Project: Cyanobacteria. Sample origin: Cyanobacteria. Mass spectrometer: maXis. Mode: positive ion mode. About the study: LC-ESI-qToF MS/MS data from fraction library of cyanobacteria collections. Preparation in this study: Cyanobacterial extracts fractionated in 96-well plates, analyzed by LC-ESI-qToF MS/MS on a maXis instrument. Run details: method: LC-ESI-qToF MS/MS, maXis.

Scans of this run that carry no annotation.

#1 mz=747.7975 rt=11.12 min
strong (>30%): 709.382 710.385
medium (5-30%): 693.350 711.381 712.382

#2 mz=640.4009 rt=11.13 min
strong (>30%): 108.082 137.118 159.035 163.070 226.953 227.958 232.101 243.937 282.316 283.265 300.972 301.166 321.070 330.247 356.362 357.246 371.116 371.162 371.369 420.850 430.926 435.012 439.197 465.521 476.967 499.889 505.130 507.151 525.377 575.509 627.229 636.864 637.373 637.490 638.472 638.700

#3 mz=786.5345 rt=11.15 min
strong (>30%): 226.949 279.086 306.897 353.165 729.525
medium (5-30%): 113.133 158.969 227.955 247.245 251.105 254.141 258.100 262.082 264.099 297.093 361.300 362.926 375.240 426.144 447.143 475.296 485.322 498.898 508.593 525.363 618.752 646.840 651.867 669.478 709.379 715.549 746.791 751.414 763.857 784.056 784.559

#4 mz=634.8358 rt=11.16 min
strong (>30%): 226.951 362.923 430.916
medium (5-30%): 158.965 161.023 177.124 181.089 193.083 194.130 221.154 222.155 227.141 227.956 228.956 230.929 243.177 305.173 310.266 355.356 362.677 363.929 431.911 432.873 498.898 498.955 499.911 505.326 536.570 540.219 547.500 551.558 566.884 631.435 632.106 632.439 632.502

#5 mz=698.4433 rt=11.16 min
strong (>30%): 226.951 430.915 566.883
medium (5-30%): 119.084 140.008 158.963 159.972 197.055 200.957 236.743 249.182 307.926 311.329 312.306 326.871 327.875 339.242 341.246 357.145 357.888 362.923 388.847 422.886 424.897 426.143 431.934 433.908 494.484 525.828 618.409 634.883 664.948 669.471 694.538 696.487 696.648

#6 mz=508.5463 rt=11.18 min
strong (>30%): 141.086 174.013 175.117 185.802 217.177 226.954 256.166 256.260 256.295 257.275 267.092 268.293 284.296 284.329 288.914 303.123 306.893 327.342 333.306 347.705 371.162 374.881 380.294 380.946 387.299 395.320 440.150 443.042 444.865 464.530 469.329 470.337 489.841 506.468 506.538 506.562

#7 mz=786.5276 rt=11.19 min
strong (>30%): 226.954 297.094 362.929 651.865 729.518 784.556
medium (5-30%): 158.962 173.151 205.062 209.041 217.086 223.102 227.958 235.023 235.133 242.928 270.978 277.143 279.089 280.091 385.273 456.851 495.561 522.593 531.005 535.352 566.978 611.438 634.871 673.080 678.456 718.847 729.303 750.407 767.738 784.250

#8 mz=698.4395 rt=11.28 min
strong (>30%): 226.950 430.913 566.884
medium (5-30%): 158.965 167.072 216.927 226.032 294.931 295.935 310.314 311.293 329.230 339.318 362.924 395.359 403.295 419.212 446.834 458.390 461.351 469.947 495.860 498.901 558.844 563.910 597.367 625.871 626.842 634.868 635.325 669.463 693.984 694.561 695.605 696.495 696.645

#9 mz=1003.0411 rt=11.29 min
strong (>30%): 494.564 495.569
medium (5-30%): 105.068 146.126 226.948 294.933 316.071 327.881 329.255 341.142 343.929 354.886 362.926 380.273 425.130 430.907 456.845 496.568 652.882 702.866 709.258 728.791 758.781 838.833 902.820 914.787 931.715 999.635 1000.677
weak (<5%): 158.976 305.169 313.107 744.787 831.505 933.848 997.526

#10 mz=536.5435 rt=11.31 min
strong (>30%): 158.960 181.068 186.185 200.951 226.957 254.287 257.272 266.289 268.935 269.307 270.315 282.319 284.297 285.303 322.354 334.797 338.122 362.943 371.158 375.313 420.156 421.441 424.445 459.185 469.335 471.347 492.547 533.328 533.411 533.446 533.820 533.889 534.341 534.508 534.554 534.589

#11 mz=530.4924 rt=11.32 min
strong (>30%): 158.964 226.951 528.556
medium (5-30%): 120.990 195.091 219.096 248.009 305.025 305.247 313.323 348.351 362.925 394.119 461.388 464.204 464.753 487.208 490.326 495.335 516.557 527.349 527.559 528.314 528.501

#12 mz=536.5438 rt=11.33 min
strong (>30%): 82.997 155.065 158.962 201.205 207.099 226.951 231.120 242.283 256.258 282.302 284.295 285.327 319.154 340.346 390.360 431.376 441.339 453.799 463.677 466.244 467.210 470.230 471.788 478.424 483.530 492.552 495.375 532.755 532.869 533.321 533.416 533.476 534.332 534.385 534.447 534.563

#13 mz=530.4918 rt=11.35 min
strong (>30%): 158.965 226.950 465.223 528.552
medium (5-30%): 83.040 91.981 128.879 158.012 161.134 218.919 227.954 243.944 273.114 277.217 287.190 312.326 328.934 332.317 334.275 362.917 395.169 396.384 451.789 488.478 489.047 511.552 526.041 527.470 527.502 528.389

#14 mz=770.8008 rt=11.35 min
strong (>30%): 226.951 430.911 498.901 566.891
medium (5-30%): 122.095 150.107 158.965 181.088 191.026 211.259 243.169 294.937 309.141 341.204 355.047 359.218 360.947 362.926 404.307 418.020 425.329 428.899 473.075 522.646 575.422 605.473 634.871 635.872 643.118 696.030 699.984 701.418 703.499 704.521 723.622 767.543

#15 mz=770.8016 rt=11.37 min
strong (>30%): 158.962 226.951 430.910 498.898 566.887 634.873
medium (5-30%): 206.111 216.919 225.008 226.898 228.952 266.253 291.887 294.948 311.293 362.924 363.208 417.015 431.924 432.906 440.273 465.224 476.905 493.392 509.539 517.339 586.824 651.487 658.407 699.479 702.865 703.511 704.508 731.528 732.427 767.498

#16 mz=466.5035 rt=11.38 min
strong (>30%): 152.079 158.968 164.922 171.059 226.950 229.004 242.286 249.147 259.908 265.974 287.117 320.039 340.239 385.230 397.261 463.366 464.415 464.514

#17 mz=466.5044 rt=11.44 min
strong (>30%): 226.952 242.284 271.897 327.887 329.246 351.358 414.259 437.094 449.481 463.471 463.774 464.367 464.509
medium (5-30%): 143.870 265.965 270.321 275.158 354.333 362.929 364.902 392.367 396.354 399.740 450.401 452.718 463.274 463.373

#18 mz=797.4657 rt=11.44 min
strong (>30%): 146.120 184.890 200.140 216.957 221.115 226.954 252.876 272.133 287.192 295.177 320.864 362.930 368.178 388.845 430.916 447.333 462.209 494.552 498.900 508.537 508.575 509.548 522.605 534.340 566.888 583.927 592.810 593.821 660.793 666.891 677.678 686.462 754.040 793.520 793.678 795.423

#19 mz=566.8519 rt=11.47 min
strong (>30%): 158.965 226.953 362.927 430.915
medium (5-30%): 159.980 164.920 198.017 214.159 223.093 227.955 228.947 254.278 270.275 282.321 294.936 311.157 313.334 328.359 350.240 363.927 388.859 389.864 432.930 495.409 498.125 501.158 502.482 508.537 513.248 522.576 530.517 533.330 564.361 564.613 564.688 564.858

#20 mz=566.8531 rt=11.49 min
strong (>30%): 158.965 226.952 294.939 362.927 430.914
medium (5-30%): 207.139 207.167 252.267 252.887 259.024 268.173 284.299 295.034 301.308 329.171 347.023 349.284 351.325 366.302 369.248 424.491 430.980 431.072 431.935 432.944 434.444 468.290 498.901 512.595 520.571 534.276 563.496 563.587 564.439 564.505 564.611

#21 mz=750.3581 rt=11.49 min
strong (>30%): 709.382 710.385 711.381 747.856
medium (5-30%): 109.017 200.165 226.948 248.126 255.129 301.190 330.265 421.295 423.323 430.919 430.964 474.949 485.286 494.558 517.399 522.326 547.101 585.259 617.872 624.855 658.971 679.057 683.961 685.446 688.663 693.347 712.381 713.387 746.852 747.945 748.535 748.602

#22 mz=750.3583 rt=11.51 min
strong (>30%): 709.383 710.385 711.378 746.850 747.852
medium (5-30%): 181.051 211.054 225.086 226.954 261.119 340.221 352.890 379.922 382.400 424.359 449.156 474.948 494.565 505.192 541.752 577.368 583.427 583.897 611.492 646.723 667.327 680.441 693.336 694.357 695.347 712.380 713.405 746.608 747.521 747.569 748.856

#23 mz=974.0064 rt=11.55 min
strong (>30%): 226.951 362.925 430.917 494.564 495.565
medium (5-30%): 158.959 227.953 232.895 254.899 270.971 279.158 294.936 297.217 326.155 328.181 363.934 411.210 431.930 447.984 466.531 467.539 496.583 529.181 566.888 567.892 612.229 634.878 702.859 702.937 759.632 770.842 771.857 838.849 906.825 970.571 970.669

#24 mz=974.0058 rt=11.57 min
strong (>30%): 226.952 362.928 466.535 494.565 495.569
medium (5-30%): 158.964 228.966 283.199 290.139 294.937 309.131 372.172 404.767 430.916 430.970 432.988 467.537 491.460 497.564 498.896 516.438 522.592 545.996 566.887 667.063 702.857 703.522 703.867 731.265 767.483 770.850 800.806 838.838 839.835 969.672 971.679

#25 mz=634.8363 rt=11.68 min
strong (>30%): 226.952 362.928 430.915
medium (5-30%): 124.088 136.060 158.963 162.024 207.127 227.018 227.948 243.176 275.190 282.306 288.920 291.085 294.941 310.346 311.290 335.286 365.281 402.952 421.261 431.916 468.225 475.373 482.523 492.332 498.901 502.459 566.883 567.901 569.334 593.611 621.426 631.518 632.524

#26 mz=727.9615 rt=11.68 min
strong (>30%): 226.952 420.888 685.438 686.438
medium (5-30%): 137.023 147.001 158.967 173.156 198.981 228.956 228.980 242.277 319.228 352.892 356.839 362.916 362.958 388.843 430.916 451.343 455.355 466.525 477.317 494.923 498.906 513.355 592.816 613.727 626.575 661.126 661.531 698.498 725.417 725.524 725.609 725.653

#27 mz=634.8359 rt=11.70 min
strong (>30%): 158.964 226.952 362.927 430.914
medium (5-30%): 131.173 132.986 227.952 261.218 282.282 283.274 294.938 335.240 344.387 345.311 348.885 362.973 363.928 398.332 399.174 428.948 447.314 482.528 498.894 503.323 504.382 540.417 566.898 569.343 585.474 591.280 599.349 631.446 631.518 631.565 632.524 633.018

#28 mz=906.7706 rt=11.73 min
strong (>30%): 226.953 362.925 430.914 566.878 634.882 702.864 770.853
medium (5-30%): 158.966 195.137 200.953 227.950 242.109 247.081 294.939 311.289 363.931 372.183 466.541 505.043 517.241 540.888 555.849 593.241 635.888 636.909 692.774 711.119 741.522 785.551 807.977 809.550 835.330 838.840 902.796 903.558 904.695

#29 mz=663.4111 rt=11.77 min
strong (>30%): 226.951 362.925 439.204 495.266 496.269 607.391 661.457
medium (5-30%): 90.974 158.968 184.911 263.164 284.281 298.172 307.114 311.292 328.085 333.244 336.283 383.139 397.221 430.906 440.205 489.431 497.265 498.898 551.323 553.339 594.469 596.440 597.495 608.393 659.492 660.495 661.511 661.530 661.645

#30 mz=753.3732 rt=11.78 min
strong (>30%): 685.435 686.435
medium (5-30%): 158.964 226.953 248.115 350.176 397.309 412.327 447.895 584.466 663.466 687.447 699.084 709.379 710.384 711.375 712.384 750.398
weak (<5%): 174.959 207.095 235.140 252.152 319.228 337.181 358.182 407.285 498.904 582.868 597.553 615.947 685.614 693.440 713.369 726.140

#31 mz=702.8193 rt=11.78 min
strong (>30%): 158.964 226.950 362.930 430.914 495.262 591.385
medium (5-30%): 79.937 198.956 241.116 294.944 302.205 368.131 371.176 390.858 404.955 431.918 479.257 480.260 498.905 498.953 532.881 551.327 566.882 567.981 592.391 660.839 663.453 669.455 685.431 686.435 698.482 698.985 699.496 699.559 699.999 700.491

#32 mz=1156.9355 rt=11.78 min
strong (>30%): 494.565 495.570
medium (5-30%): 226.950 362.924 430.913 496.573 498.899 685.433 1041.040
weak (<5%): 228.955 493.462 494.745

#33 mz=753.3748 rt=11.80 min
strong (>30%): 685.434 686.435
medium (5-30%): 235.140 412.321 687.440 693.349 709.380 710.387 711.374
weak (<5%): 191.109 712.374 751.572

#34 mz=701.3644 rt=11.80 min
strong (>30%): 158.964 226.951 362.928 430.912 698.476
medium (5-30%): 136.083 137.078 209.081 226.880 227.957 235.144 265.273 293.125 294.870 294.938 367.127 432.917 479.257 480.269 497.413 498.904 526.511 566.885 569.379 580.142 591.385 592.394 632.515 634.854 661.452 685.445 697.580 698.982 699.305 699.484 699.745

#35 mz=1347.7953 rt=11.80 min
strong (>30%): 685.434 686.436
medium (5-30%): 226.949 687.437
weak (<5%): 688.449

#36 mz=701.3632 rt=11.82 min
strong (>30%): 158.965 226.952 430.915 498.903 698.485 698.989 699.487
medium (5-30%): 97.063 145.903 177.087 180.853 195.934 216.930 289.184 294.936 311.304 319.221 323.172 324.185 349.131 362.926 367.139 367.330 420.873 428.945 431.913 439.199 559.384 564.994 566.891 568.888 591.383 592.385 669.957 685.437 699.552

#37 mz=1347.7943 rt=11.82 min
strong (>30%): 685.435 686.437
medium (5-30%): 687.441
weak (<5%): 226.950

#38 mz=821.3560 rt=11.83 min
strong (>30%): 685.436 686.437
medium (5-30%): 136.113 146.115 154.137 156.991 157.082 158.095 158.961 159.100 161.020 161.107 162.129 163.128 181.081 226.954 227.963 281.137 288.159 291.184 343.045 352.896 362.938 380.352 486.394 498.892 515.890 536.922 587.509 604.358 657.789 670.109 687.440 688.453 704.446 819.638

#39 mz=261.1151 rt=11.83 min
strong (>30%): 259.020 259.120 259.142 259.275

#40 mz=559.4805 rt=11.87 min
strong (>30%): 158.962 217.920 218.917 220.934 226.952 227.954 244.951 270.311 271.146 289.919 317.096 321.201 352.906 353.061 382.117 393.886 401.943 406.227 424.905 441.314 461.396 513.437 516.507 519.329 521.099 533.324 556.490 556.536 557.326 557.450 557.558
